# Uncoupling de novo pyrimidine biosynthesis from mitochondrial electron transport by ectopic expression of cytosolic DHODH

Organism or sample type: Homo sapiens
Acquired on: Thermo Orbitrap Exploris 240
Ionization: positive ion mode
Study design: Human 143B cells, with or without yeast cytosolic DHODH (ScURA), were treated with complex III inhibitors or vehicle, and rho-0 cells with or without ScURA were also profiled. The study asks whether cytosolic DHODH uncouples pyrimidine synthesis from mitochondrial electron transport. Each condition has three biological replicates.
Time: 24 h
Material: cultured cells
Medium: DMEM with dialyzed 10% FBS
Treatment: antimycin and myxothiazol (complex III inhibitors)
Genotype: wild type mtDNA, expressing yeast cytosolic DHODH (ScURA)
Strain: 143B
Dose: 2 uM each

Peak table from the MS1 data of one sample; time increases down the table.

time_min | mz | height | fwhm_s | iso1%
16.35 | 268.139 | 7.6e4 | 491 | -
16.37 | 241.216 | 6.7e4 | 235 | -
16.39 | 594.832 | 7.6e4 | 81 | -
16.40 | 104.071 | 8.9e5 | 5 | -
16.40 | 748.829 | 2.0e5 | 66 | -
16.40 | 212.090 | 9.7e4 | 10 | -
16.43 | 572.863 | 5.4e5 | 87 | -
16.46 | 308.091 | 6.7e4 | 67 | -
16.48 | 193.998 | 1.1e6 | 112 | -
16.51 | 146.165 | 9.0e5 | 4 | -
16.51 | 128.954 | 5.8e5 | 4 | -
16.51 | 144.927 | 1.8e5 | 4 | -
16.51 | 62.982 | 1.5e5 | 4 | -
16.51 | 286.881 | 1.1e5 | 5 | -
16.56 | 178.975 | 1.2e5 | 91 | -
16.56 | 107.070 | 7.7e4 | 174 | -
16.62 | 104.071 | 9.6e5 | 24 | -
16.62 | 190.107 | 4.9e5 | 190 | -
16.62 | 354.940 | 8.7e4 | 68 | -
16.64 | 239.967 | 1.4e5 | 96 | -
16.65 | 150.112 | 9.3e4 | 210 | -
16.65 | 376.893 | 8.2e4 | 53 | -
16.67 | 168.123 | 8.9e4 | 251 | -
16.68 | 284.197 | 6.7e5 | 98 | -
16.70 | 257.153 | 1.1e5 | 76 | -
16.71 | 257.978 | 2.5e5 | 97 | -
16.71 | 85.076 | 8.5e4 | 18 | -
16.71 | 416.873 | 6.9e4 | 103 | -
16.76 | 726.847 | 2.0e5 | 61 | -
16.76 | 398.875 | 1.3e5 | 86 | -
16.78 | 550.881 | 8.0e5 | 71 | -
16.78 | 212.090 | 1.1e5 | 8 | -
16.78 | 176.967 | 8.4e4 | 37 | -
16.79 | 151.096 | 3.7e5 | 363 | -
16.81 | 528.899 | 5.4e5 | 57 | -
16.81 | 176.974 | 1.5e5 | 4 | -
16.81 | 315.942 | 8.7e4 | 92 | -
16.81 | 312.165 | 6.6e4 | 252 | -
16.82 | 396.887 | 1.9e5 | 86 | -
16.82 | 566.845 | 1.0e5 | 48 | -
16.84 | 239.139 | 1.2e6 | 98 | -
16.84 | 280.994 | 2.6e5 | 97 | -
16.84 | 393.920 | 1.0e5 | 65 | -
16.84 | 431.909 | 8.6e4 | 66 | -
16.85 | 392.915 | 1.3e5 | 67 | -
16.85 | 259.966 | 9.9e4 | 94 | -
16.85 | 610.808 | 7.0e4 | 52 | -
16.87 | 572.850 | 1.2e5 | 75 | -
16.87 | 285.200 | 1.1e5 | 95 | -
16.87 | 212.089 | 8.6e4 | 60 | -
16.89 | 195.123 | 6.1e5 | 356 | -
16.89 | 284.170 | 2.0e5 | 503 | -
16.89 | 574.839 | 9.1e4 | 64 | -
16.90 | 148.097 | 1.1e5 | 227 | -
16.92 | 328.197 | 1.2e5 | 498 | -
16.92 | 139.018 | 9.8e4 | 166 | -
16.92 | 177.975 | 8.9e4 | 90 | -
16.93 | 704.863 | 1.4e5 | 53 | -
16.93 | 374.905 | 1.3e5 | 70 | -
16.93 | 286.213 | 8.7e4 | 97 | -
16.95 | 552.857 | 9.4e4 | 36 | -
16.96 | 223.118 | 1.4e5 | 498 | -
16.96 | 550.869 | 1.3e5 | 52 | -
16.98 | 239.139 | 1.1e6 | 91 | -
16.98 | 123.040 | 1.8e5 | 134 | -
16.98 | 136.062 | 1.0e5 | 493 | -
16.98 | 196.080 | 9.7e4 | 102 | -
17.00 | 115.964 | 7.9e4 | 131 | -
17.00 | 176.967 | 7.7e4 | 9 | -
17.01 | 302.976 | 1.3e5 | 110 | -
17.01 | 588.827 | 9.4e4 | 61 | -
17.01 | 273.955 | 9.3e4 | 73 | -
17.03 | 390.882 | 8.5e4 | 67 | -
17.03 | 434.846 | 7.1e4 | 97 | -
17.04 | 235.966 | 2.5e5 | 92 | -
17.06 | 213.098 | 9.2e5 | 101 | 13
17.09 | 412.864 | 1.2e5 | 80 | -
17.10 | 175.096 | 8.6e4 | 305 | -
17.13 | 254.160 | 7.8e4 | 490 | -
17.15 | 239.149 | 3.8e5 | 498 | -
17.17 | 255.945 | 2.2e5 | 81 | -
17.18 | 97.991 | 2.0e5 | 141 | -
17.20 | 212.098 | 2.2e5 | 10 | -
17.20 | 295.937 | 7.8e4 | 91 | -
17.20 | 269.211 | 7.8e4 | 492 | -
17.23 | 100.039 | 1.3e5 | 237 | -
17.23 | 212.089 | 8.8e4 | 25 | -
17.26 | 277.927 | 1.3e5 | 115 | -
17.26 | 428.276 | 1.2e5 | 65 | -
17.28 | 256.175 | 1.1e5 | 258 | -
17.29 | 841.617 | 7.1e4 | 7 | 102
17.29 | 87.044 | 6.7e4 | 265 | -
17.31 | 178.107 | 1.6e5 | 226 | -
17.31 | 212.099 | 1.4e5 | 11 | -
17.31 | 841.869 | 1.3e5 | 7 | -
17.31 | 86.060 | 1.2e5 | 468 | -
17.31 | 841.785 | 1.1e5 | 8 | -
17.31 | 212.103 | 7.5e4 | 16 | -
17.31 | 212.102 | 7.4e4 | 30 | -
17.35 | 217.107 | 9.3e4 | 330 | -
